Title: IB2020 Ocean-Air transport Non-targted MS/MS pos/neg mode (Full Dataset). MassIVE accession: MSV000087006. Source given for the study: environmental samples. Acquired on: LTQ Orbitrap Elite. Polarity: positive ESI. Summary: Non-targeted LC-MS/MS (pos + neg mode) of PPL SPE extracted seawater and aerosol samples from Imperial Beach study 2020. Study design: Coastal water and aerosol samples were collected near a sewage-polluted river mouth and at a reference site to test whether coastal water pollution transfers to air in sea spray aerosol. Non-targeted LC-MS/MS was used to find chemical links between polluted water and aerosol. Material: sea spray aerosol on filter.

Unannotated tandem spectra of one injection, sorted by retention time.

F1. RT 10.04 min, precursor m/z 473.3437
[472.3185, 1] [473.2865, 11] [473.3432, 100]

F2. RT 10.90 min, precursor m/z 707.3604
[119.0854, 1] [133.1008, 1] [161.9663, 1] [193.8601, 1] [195.0987, 1] [587.4053, 3] [623.5746, 1] [639.7252, 1] [707.3596, 100]

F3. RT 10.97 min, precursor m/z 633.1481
[106.9069, 43] [139.0507, 49] [159.1169, 48] [164.8035, 42] [165.1272, 63] [194.2345, 62] [209.0775, 39] [247.1713, 40] [285.9265, 43] [323.1822, 100] [333.2364, 45] [339.9129, 43] [345.2042, 64] [377.4616, 44] [429.4250, 44] [437.9454, 44] [451.3760, 40] [459.2371, 50] [553.1470, 45] [573.3922, 43] [607.4294, 42] [633.1387, 98]

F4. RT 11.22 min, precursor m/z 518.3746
[361.1916, 36] [417.2533, 34] [473.3204, 11] [518.3760, 100]

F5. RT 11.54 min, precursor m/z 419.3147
[57.0708, 6] [71.0860, 33] [85.1007, 24] [97.0650, 4] [149.0229, 100] [167.0336, 5] [339.2880, 4] [419.3178, 11]

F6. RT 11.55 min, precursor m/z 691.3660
[82.9287, 2] [93.9802, 2] [110.0476, 2] [150.8127, 2] [172.2251, 2] [178.8651, 1] [256.9449, 1] [283.2629, 3] [311.2948, 3] [339.3740, 2] [388.3616, 2] [417.1620, 2] [503.3686, 2] [551.0685, 2] [581.9907, 2] [638.0254, 2] [691.3658, 100]

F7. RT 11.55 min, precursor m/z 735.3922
[69.9151, 2] [78.9223, 2] [123.0666, 2] [124.0155, 2] [141.9524, 2] [146.1149, 2] [194.8214, 2] [200.7683, 2] [344.2278, 2] [362.4241, 2] [427.9673, 2] [442.9889, 2] [505.5655, 2] [541.6789, 2] [631.4623, 2] [735.3889, 100]

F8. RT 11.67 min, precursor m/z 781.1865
[60.9974, 4] [75.9432, 4] [79.0293, 4] [95.0481, 3] [101.1111, 4] [125.8785, 4] [136.0605, 4] [173.8897, 4] [181.1220, 4] [207.1000, 4] [218.8017, 3] [327.9096, 4] [375.0694, 4] [514.4000, 4] [625.1358, 4] [781.1859, 100]

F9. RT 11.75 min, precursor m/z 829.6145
[109.1014, 5] [193.9138, 4] [195.0988, 8] [229.1432, 5] [253.2686, 3] [321.2393, 26] [337.2734, 6] [357.2792, 3] [365.0620, 3] [396.7141, 4] [509.3888, 3] [531.3644, 100] [550.5016, 4] [594.3278, 3] [657.5044, 21] [682.2787, 3] [829.6197, 62]

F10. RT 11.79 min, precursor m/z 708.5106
[52.9038, 4] [52.9708, 4] [93.9824, 4] [111.1161, 3] [135.1157, 4] [210.0087, 4] [324.7432, 4] [373.7349, 5] [439.1993, 10] [495.2647, 98] [551.3281, 100] [607.3901, 38] [649.3680, 4] [663.4420, 9] [698.1638, 4] [701.5457, 4]

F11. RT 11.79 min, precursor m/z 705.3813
[56.9041, 2] [68.9396, 2] [68.9431, 2] [75.9988, 3] [81.9760, 2] [84.1026, 3] [86.9238, 2] [87.8815, 2] [99.0957, 2] [102.0089, 2] [143.1897, 3] [154.0117, 2] [187.8247, 3] [288.2571, 2] [367.4109, 2] [431.0222, 2] [457.8148, 2] [507.8533, 2] [600.7015, 2] [691.0035, 2] [705.3795, 100]

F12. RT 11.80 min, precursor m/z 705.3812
[64.0005, 2] [84.8980, 2] [106.0887, 2] [167.1260, 2] [197.1265, 2] [207.0213, 2] [256.2973, 2] [291.1547, 2] [299.8461, 2] [314.3611, 4] [463.2985, 3] [463.3606, 2] [467.3882, 2] [585.4258, 4] [631.2003, 2] [701.6887, 2] [705.3806, 100]

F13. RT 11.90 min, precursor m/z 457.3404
[120.9657, 70] [155.0192, 3] [171.0134, 17] [233.0907, 100] [251.1009, 13] [274.1188, 3] [345.2155, 61] [363.2257, 8] [386.2416, 3]

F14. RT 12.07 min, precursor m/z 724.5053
[439.2010, 12] [455.1976, 6] [493.2460, 5] [495.2634, 33] [511.2590, 100] [529.2669, 8] [549.3048, 5] [551.3271, 19] [567.3212, 100] [585.3264, 5] [605.3651, 5] [607.3807, 3] [623.3832, 38] [679.4327, 4]

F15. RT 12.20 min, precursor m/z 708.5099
[59.9870, 3] [109.0496, 3] [234.8485, 3] [241.0775, 3] [311.2938, 3] [395.9907, 3] [439.2007, 11] [451.2642, 7] [452.2693, 7] [490.3562, 6] [495.2642, 100] [524.8283, 3] [536.3961, 9] [551.3268, 88] [596.0446, 3] [607.3866, 27] [708.5084, 31]

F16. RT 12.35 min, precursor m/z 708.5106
[167.1034, 3] [212.8002, 3] [213.8752, 4] [311.2930, 3] [328.9691, 3] [415.3190, 3] [415.7958, 3] [439.2019, 9] [459.7964, 3] [495.2644, 100] [537.4932, 3] [551.3271, 89] [607.3901, 36] [663.4445, 4] [685.9673, 3]

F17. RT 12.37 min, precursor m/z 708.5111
[105.0387, 3] [130.8544, 3] [156.1734, 3] [169.8824, 4] [218.8396, 3] [269.1288, 3] [439.1979, 8] [444.1922, 3] [476.9752, 3] [495.2643, 100] [551.3270, 99] [607.3879, 37] [663.4474, 6] [702.2805, 3]

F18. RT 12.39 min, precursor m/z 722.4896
[83.0650, 4] [89.0597, 4] [94.1133, 5] [127.1195, 6] [129.9772, 4] [200.0564, 4] [253.9584, 4] [259.8958, 4] [321.7911, 4] [397.2750, 21] [398.2784, 32] [449.1056, 4] [453.1801, 11] [470.4241, 4] [509.2432, 78] [527.2507, 9] [543.9515, 4] [565.3060, 100] [566.2387, 4] [583.3112, 9] [621.3701, 23] [677.4282, 8]

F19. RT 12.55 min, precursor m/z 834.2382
[91.0572, 31] [149.0445, 20] [167.0553, 50] [225.0423, 32] [239.0945, 98] [240.0952, 18] [241.0917, 19] [268.9784, 13] [285.0085, 14] [299.0611, 100] [300.0610, 44] [301.0589, 45] [303.0197, 15] [344.9766, 12] [355.0691, 95] [356.0698, 47] [357.0673, 62] [359.0257, 36] [360.0264, 15] [361.0248, 30] [373.0773, 15] [418.9940, 15]

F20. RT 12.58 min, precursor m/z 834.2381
[91.0568, 29] [149.0443, 19] [167.0550, 61] [221.0845, 13] [225.0424, 30] [239.0944, 90] [240.0953, 25] [241.0911, 23] [285.0097, 22] [299.0609, 100] [300.0619, 39] [301.0581, 48] [303.0187, 15] [344.9763, 14] [346.9742, 14] [355.0688, 82] [356.0694, 45] [357.0666, 61] [359.0272, 44] [360.0286, 27] [361.0267, 34] [373.0792, 17]

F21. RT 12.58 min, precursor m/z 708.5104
[119.9230, 3] [396.8748, 3] [439.2004, 12] [495.2647, 100] [551.3267, 95] [607.3896, 26] [643.5220, 3] [663.4396, 5]

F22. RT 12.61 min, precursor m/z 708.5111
[94.0178, 3] [110.9758, 5] [439.2021, 7] [495.2647, 93] [551.3268, 100] [575.2183, 3] [607.3889, 31] [663.4484, 5] [708.5208, 3]

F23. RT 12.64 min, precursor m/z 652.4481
[439.2027, 16] [495.2645, 100] [551.3264, 46] [607.3859, 6]

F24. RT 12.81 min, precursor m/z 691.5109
[243.1583, 4] [337.2341, 100] [355.2832, 6] [377.2653, 25] [691.5099, 52]

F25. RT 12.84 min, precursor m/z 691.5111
[203.1275, 4] [243.1588, 5] [337.2342, 100] [338.2376, 19] [355.2837, 6] [377.2654, 25] [378.2687, 5] [691.5103, 40]

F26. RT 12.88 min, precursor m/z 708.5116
[186.1246, 3] [236.1341, 3] [238.7699, 3] [266.1098, 4] [391.4658, 3] [408.0161, 4] [414.8729, 3] [439.1985, 8] [475.9153, 3] [495.2650, 93] [551.3272, 100] [607.3922, 33] [693.2747, 3]

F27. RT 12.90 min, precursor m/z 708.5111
[82.0426, 3] [190.1312, 3] [241.2149, 5] [439.2005, 9] [495.2644, 100] [551.3274, 99] [607.3892, 40]

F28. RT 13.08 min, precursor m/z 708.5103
[67.8875, 3] [70.9744, 4] [107.0846, 4] [109.9759, 4] [124.9566, 3] [151.1104, 5] [156.1068, 3] [174.1440, 4] [187.1575, 4] [199.1680, 8] [251.9866, 3] [283.2616, 8] [332.2561, 3] [361.4398, 3] [403.4461, 4] [439.1982, 7] [495.2638, 99] [551.3265, 100] [607.3884, 39]

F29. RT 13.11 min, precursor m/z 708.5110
[364.2250, 5] [439.2023, 7] [495.2645, 100] [551.3266, 98] [607.3872, 34] [663.4440, 5]

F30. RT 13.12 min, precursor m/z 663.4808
[60.0853, 4] [67.0683, 5] [152.0240, 7] [169.0468, 12] [199.0588, 5] [225.1798, 5] [256.1325, 5] [268.3286, 6] [407.2362, 5] [435.2686, 5] [439.2024, 13] [495.2639, 100] [517.4171, 5] [551.3262, 36] [630.1633, 5]

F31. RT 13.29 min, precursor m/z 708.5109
[143.1265, 3] [439.2024, 8] [495.2650, 100] [551.3273, 94] [607.3877, 37] [618.6649, 3] [663.4459, 5]

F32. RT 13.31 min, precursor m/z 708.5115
[131.0068, 3] [151.1109, 3] [185.0252, 3] [186.0046, 3] [249.1761, 3] [315.0464, 3] [439.2049, 11] [459.3906, 3] [495.2649, 100] [551.3275, 98] [607.3900, 31] [663.4495, 5] [679.3627, 3]

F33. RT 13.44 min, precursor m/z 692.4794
[52.0002, 4] [55.9873, 5] [68.0652, 5] [75.9535, 5] [79.0124, 6] [133.1009, 5] [149.9890, 6] [169.0678, 6] [309.2780, 87] [469.4851, 5] [479.2337, 80] [535.2963, 100] [591.3585, 39] [647.4142, 15] [682.4278, 6]

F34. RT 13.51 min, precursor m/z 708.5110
[117.0498, 3] [333.2655, 3] [405.7349, 3] [439.1999, 9] [495.2654, 100] [551.3275, 97] [607.3918, 33] [607.9484, 3] [663.4443, 5] [687.1263, 3]

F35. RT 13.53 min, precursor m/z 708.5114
[147.8465, 3] [188.1120, 3] [190.0392, 3] [426.2645, 3] [439.2019, 8] [447.4977, 3] [495.2652, 100] [551.3270, 99] [607.3867, 37] [663.4466, 6]

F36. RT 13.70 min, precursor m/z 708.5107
[136.0283, 3] [154.0235, 3] [339.8226, 3] [439.2007, 9] [481.3560, 3] [495.2643, 100] [501.7397, 3] [551.3259, 94] [607.3891, 37] [629.1889, 3] [663.4410, 4] [671.8952, 3]

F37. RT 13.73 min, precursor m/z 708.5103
[75.0362, 3] [96.9622, 3] [174.9197, 3] [351.9342, 4] [376.9813, 3] [439.2018, 10] [495.2644, 100] [513.2108, 3] [551.3268, 98] [556.4367, 4] [559.3320, 3] [607.3895, 37] [620.5585, 3] [663.4493, 7]

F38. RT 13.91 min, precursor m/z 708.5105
[171.1511, 3] [185.9715, 3] [327.6741, 3] [374.2543, 4] [439.2015, 3] [491.8834, 3] [495.2648, 94] [551.3264, 100] [558.3799, 3] [597.8348, 3] [607.3864, 36]

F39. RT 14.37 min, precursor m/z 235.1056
[111.0533, 17] [113.9635, 2] [131.9740, 3] [151.0387, 48] [211.9277, 2] [217.1581, 2] [226.8938, 2] [235.1061, 100]

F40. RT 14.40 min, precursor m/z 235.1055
[111.0533, 18] [113.9635, 2] [131.9739, 2] [151.0386, 46] [189.1637, 2] [217.1226, 2] [217.1595, 2] [235.1060, 100]

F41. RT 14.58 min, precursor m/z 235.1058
[111.0532, 17] [131.9737, 2] [151.0386, 47] [175.1114, 1] [217.1220, 1] [217.1575, 2] [235.1060, 100]

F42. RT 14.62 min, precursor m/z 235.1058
[111.0532, 17] [131.9745, 2] [151.0387, 47] [217.1231, 1] [217.1590, 2] [235.1061, 100]

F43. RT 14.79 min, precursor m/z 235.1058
[111.0532, 18] [131.9740, 2] [151.0386, 48] [217.1218, 2] [217.1585, 2] [235.1059, 100]

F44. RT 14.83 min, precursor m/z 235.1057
[111.0532, 18] [151.0385, 51] [235.1058, 100]

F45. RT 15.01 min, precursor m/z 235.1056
[111.0531, 15] [151.0386, 46] [217.1576, 2] [235.1057, 100]

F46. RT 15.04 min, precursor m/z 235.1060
[111.0532, 15] [151.0386, 47] [217.1586, 2] [235.1057, 100]
